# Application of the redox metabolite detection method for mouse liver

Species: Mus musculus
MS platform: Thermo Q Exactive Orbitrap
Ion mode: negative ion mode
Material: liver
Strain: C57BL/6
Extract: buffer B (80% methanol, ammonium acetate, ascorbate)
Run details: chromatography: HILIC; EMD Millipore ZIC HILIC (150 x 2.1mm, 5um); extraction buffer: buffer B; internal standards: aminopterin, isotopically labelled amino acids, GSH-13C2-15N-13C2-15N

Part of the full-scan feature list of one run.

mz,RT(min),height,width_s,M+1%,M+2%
268.237,5.22,2.2e4,4,-,-
275.168,5.22,2.2e4,9,-,-
339.327,5.22,2.2e4,4,-,-
115.021,5.24,1.1e5,27,-,-
114.936,5.24,6.9e4,44,-,-
293.052,5.24,5.9e4,13,-,-
236.998,5.24,5.3e4,10,-,-
283.256,5.24,3.2e4,4,-,-
687.149,5.24,3.2e4,30,-,-
320.896,5.24,3.0e4,10,-,-
222.002,5.24,2.7e4,4,-,-
223.077,5.24,2.6e4,6,-,-
315.024,5.24,2.6e4,4,-,-
253.145,5.24,2.5e4,9,-,-
315.034,5.24,2.4e4,9,-,-
280.903,5.24,2.3e4,4,-,-
267.144,5.24,2.3e4,6,-,-
236.174,5.24,2.2e4,7,-,-
71.014,5.27,1.5e5,15,-,-
197.006,5.27,1.4e5,21,-,-
129.019,5.27,1.0e5,7,-,-
220.009,5.27,8.9e4,10,-,-
194.046,5.27,6.4e4,24,-,-
241.145,5.27,4.8e4,5,-,-
284.998,5.27,4.5e4,12,-,-
96.009,5.27,4.4e4,9,-,-
318.944,5.27,3.2e4,7,-,-
337.016,5.27,2.6e4,9,-,-
279.109,5.29,2.2e4,4,-,-
298.990,5.29,8.6e4,9,-,-
222.012,5.29,5.3e4,6,-,-
192.998,5.29,5.2e4,26,-,-
194.082,5.29,4.9e4,7,-,-
136.028,5.29,4.3e4,16,-,-
223.009,5.29,4.3e4,4,-,-
99.045,5.29,4.1e4,10,-,-
183.103,5.29,3.4e4,30,-,-
310.878,5.29,3.2e4,5,-,-
180.990,5.29,2.8e4,6,-,-
307.264,5.29,2.7e4,6,-,-
